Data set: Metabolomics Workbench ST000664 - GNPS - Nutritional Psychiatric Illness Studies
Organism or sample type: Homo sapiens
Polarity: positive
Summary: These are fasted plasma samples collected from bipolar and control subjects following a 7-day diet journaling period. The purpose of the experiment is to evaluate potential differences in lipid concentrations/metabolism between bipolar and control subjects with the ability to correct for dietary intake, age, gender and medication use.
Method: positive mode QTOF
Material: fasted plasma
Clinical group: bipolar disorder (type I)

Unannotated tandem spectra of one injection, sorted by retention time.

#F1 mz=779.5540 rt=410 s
184.075 / 3, 419.254 / 1, 445.279 / 1, 478.328 / 9, 491.304 / 1
504.280 / 1, 504.342 / 11, 510.310 / 1, 523.315 / 1, 577.518 / 5
596.536 / 3, 607.591 / 1, 638.438 / 1, 640.280 / 1, 651.441 / 3
651.943 / 1, 666.284 / 2, 720.517 / 2, 739.456 / 3, 750.030 / 1
759.586 / 1, 760.531 / 1, 760.561 / 1, 760.584 / 5, 760.617 / 1
761.590 / 3, 762.573 / 1, 762.612 / 1, 772.521 / 2, 777.037 / 1
779.555 / 100

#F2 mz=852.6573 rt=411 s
184.073 / 12, 794.601 / 100, 852.655 / 10

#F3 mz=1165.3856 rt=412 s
184.072 / 9, 758.568 / 2, 760.578 / 100, 761.585 / 17, 762.585 / 6
768.594 / 3, 782.561 / 6, 783.554 / 8, 784.583 / 5, 786.596 / 5
808.552 / 2, 808.583 / 4, 809.582 / 5, 810.596 / 39, 811.605 / 4
834.598 / 2, 1165.397 / 2

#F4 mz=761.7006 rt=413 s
86.098 / 4, 125.000 / 9, 184.073 / 100, 184.962 / 6, 185.076 / 40
496.336 / 3, 497.341 / 4, 578.518 / 3, 759.141 / 20

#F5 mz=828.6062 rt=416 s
125.001 / 1, 184.074 / 21, 506.358 / 1, 524.363 / 1, 770.599 / 24
810.591 / 11, 811.602 / 2, 812.594 / 1, 825.937 / 1, 828.607 / 100

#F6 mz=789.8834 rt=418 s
125.000 / 3, 184.074 / 100, 185.076 / 46, 186.078 / 33, 187.080 / 5
786.599 / 3, 787.073 / 6

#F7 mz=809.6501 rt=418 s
146.981 / 3, 184.073 / 100, 604.535 / 6, 625.515 / 6, 626.516 / 22
649.512 / 3, 749.504 / 5, 750.508 / 31, 773.505 / 3, 786.592 / 22
787.596 / 3, 788.595 / 3, 789.602 / 2, 791.639 / 4

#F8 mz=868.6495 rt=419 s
184.073 / 11, 810.597 / 100, 868.649 / 16

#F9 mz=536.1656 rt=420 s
73.047 / 2, 147.066 / 12, 149.045 / 4, 207.032 / 3, 221.084 / 6
223.063 / 3, 265.020 / 4, 281.051 / 89, 299.062 / 9, 326.967 / 15
341.016 / 11, 359.022 / 2, 415.037 / 26, 503.106 / 37, 519.137 / 25
536.164 / 100

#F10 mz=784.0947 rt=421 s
184.073 / 100, 185.076 / 4, 760.582 / 3, 761.586 / 3, 762.586 / 4
782.572 / 3

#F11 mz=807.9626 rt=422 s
184.074 / 48, 185.077 / 4, 625.516 / 5, 749.507 / 6, 786.599 / 94
787.603 / 100, 788.599 / 17

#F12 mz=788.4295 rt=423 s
86.098 / 2, 125.000 / 5, 184.073 / 100, 185.076 / 45, 186.078 / 19
786.070 / 9

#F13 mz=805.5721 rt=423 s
184.074 / 4, 185.074 / 1, 443.252 / 1, 502.268 / 1, 502.328 / 12
504.315 / 1, 504.351 / 1, 506.356 / 11, 507.360 / 2, 521.295 / 1
603.538 / 6, 605.181 / 1, 606.541 / 1, 663.435 / 6, 664.249 / 1
664.293 / 1, 665.457 / 2, 746.477 / 1, 747.582 / 1, 747.617 / 1
765.479 / 2, 782.569 / 3, 783.540 / 1, 786.597 / 7, 787.582 / 2
787.606 / 1, 788.599 / 1, 805.571 / 100

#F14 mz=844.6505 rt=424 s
184.074 / 12, 786.597 / 100, 844.651 / 13

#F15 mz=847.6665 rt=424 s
184.073 / 14, 185.076 / 3, 186.078 / 2, 786.592 / 3, 788.601 / 17
789.606 / 100

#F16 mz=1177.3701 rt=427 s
184.073 / 13, 720.577 / 3, 721.580 / 2, 745.592 / 6, 746.606 / 3
749.493 / 2, 758.568 / 6, 760.583 / 19, 761.603 / 2, 774.599 / 9
782.564 / 29, 786.595 / 100, 787.600 / 24, 788.598 / 8, 808.579 / 53
809.593 / 10, 810.572 / 5, 810.602 / 4, 812.621 / 5, 1177.355 / 95

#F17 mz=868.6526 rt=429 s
184.073 / 11, 810.598 / 100, 868.651 / 18

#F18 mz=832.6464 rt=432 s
184.073 / 17, 506.360 / 2, 649.513 / 15, 773.505 / 15, 774.593 / 100
812.611 / 15, 813.618 / 2

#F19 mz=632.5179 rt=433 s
105.073 / 2, 121.103 / 2, 123.114 / 4, 131.084 / 6, 135.115 / 5
161.128 / 3, 163.146 / 3, 175.147 / 3, 199.150 / 4, 203.148 / 3
203.178 / 12, 243.210 / 3, 245.224 / 4, 264.266 / 3, 267.209 / 8
269.233 / 17, 285.226 / 6, 287.230 / 3, 287.241 / 9, 311.257 / 89
313.271 / 72, 337.252 / 2, 337.268 / 15, 337.286 / 2, 359.258 / 8
361.270 / 8, 535.524 / 3, 597.479 / 60, 597.513 / 14, 615.501 / 90
632.521 / 100

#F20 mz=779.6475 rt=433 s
184.072 / 18, 295.316 / 3, 308.303 / 6, 385.279 / 11, 386.078 / 3
386.279 / 15, 387.281 / 16, 388.274 / 8, 389.304 / 23, 390.304 / 41
391.276 / 12, 392.296 / 6, 393.300 / 9, 394.301 / 7, 395.316 / 5
474.332 / 2, 513.302 / 2, 636.543 / 5, 637.556 / 4, 638.541 / 18
638.573 / 21, 720.587 / 10, 721.589 / 100

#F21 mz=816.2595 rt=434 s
124.999 / 4, 184.073 / 99, 185.076 / 30, 186.079 / 24, 187.080 / 3
633.513 / 4, 757.507 / 18, 758.567 / 100, 796.602 / 2, 796.630 / 3
797.625 / 4, 800.630 / 3, 812.615 / 14, 813.007 / 3, 813.616 / 10

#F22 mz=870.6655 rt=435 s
184.073 / 10, 812.611 / 100, 870.664 / 13

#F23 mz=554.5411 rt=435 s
252.269 / 3, 253.271 / 3, 264.269 / 23, 265.272 / 40, 266.275 / 21
282.277 / 3, 283.283 / 6, 284.286 / 3, 506.521 / 3, 518.521 / 9
534.526 / 3, 536.532 / 100, 554.543 / 16

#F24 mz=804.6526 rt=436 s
184.073 / 13, 253.088 / 4, 746.602 / 100, 804.654 / 15

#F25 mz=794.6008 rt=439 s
184.073 / 20, 526.328 / 1, 653.548 / 16, 792.045 / 1, 794.600 / 100

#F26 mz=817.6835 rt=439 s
184.073 / 25, 758.516 / 3, 759.555 / 6, 759.633 / 100

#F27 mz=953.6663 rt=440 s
184.073 / 13, 759.631 / 100, 953.662 / 20

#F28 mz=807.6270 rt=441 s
184.074 / 6, 185.076 / 1, 579.530 / 3, 624.565 / 14, 720.555 / 2
748.559 / 21, 749.580 / 1, 749.611 / 2, 786.589 / 1, 807.628 / 100

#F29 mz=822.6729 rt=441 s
184.073 / 100, 185.076 / 4, 763.602 / 13, 764.604 / 99, 819.994 / 3

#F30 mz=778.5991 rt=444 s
294.315 / 3, 307.299 / 4, 361.273 / 9, 387.289 / 100, 389.304 / 5
390.276 / 2, 392.292 / 41, 418.309 / 6, 510.298 / 7, 579.534 / 4
637.554 / 42, 720.568 / 3, 760.561 / 4

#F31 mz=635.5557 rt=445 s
335.259 / 5, 336.262 / 5, 337.274 / 29, 338.278 / 33, 339.289 / 9
340.293 / 10, 600.506 / 100, 618.516 / 55

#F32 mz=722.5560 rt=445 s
579.531 / 10, 580.537 / 15, 581.539 / 100, 722.558 / 55

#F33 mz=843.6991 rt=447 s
184.073 / 21, 785.574 / 4, 785.649 / 100, 843.696 / 18

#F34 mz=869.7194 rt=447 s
184.074 / 19, 811.577 / 4, 811.665 / 100, 869.713 / 16

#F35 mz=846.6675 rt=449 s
184.073 / 11, 788.611 / 100, 846.664 / 14

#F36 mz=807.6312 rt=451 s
184.073 / 3, 185.076 / 1, 504.346 / 1, 605.546 / 1, 624.567 / 13
748.558 / 22, 807.629 / 100

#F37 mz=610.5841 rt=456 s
311.258 / 55, 313.273 / 13, 337.273 / 10, 339.289 / 60, 355.068 / 7
575.501 / 100, 593.512 / 11

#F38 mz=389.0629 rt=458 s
116.968 / 27, 134.978 / 4, 195.036 / 100, 371.055 / 19, 389.064 / 7

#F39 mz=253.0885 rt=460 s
59.063 / 39, 88.937 / 3, 114.953 / 2, 116.968 / 64, 134.978 / 5
195.036 / 100, 253.089 / 11

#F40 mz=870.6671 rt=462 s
184.073 / 10, 811.562 / 3, 812.611 / 100
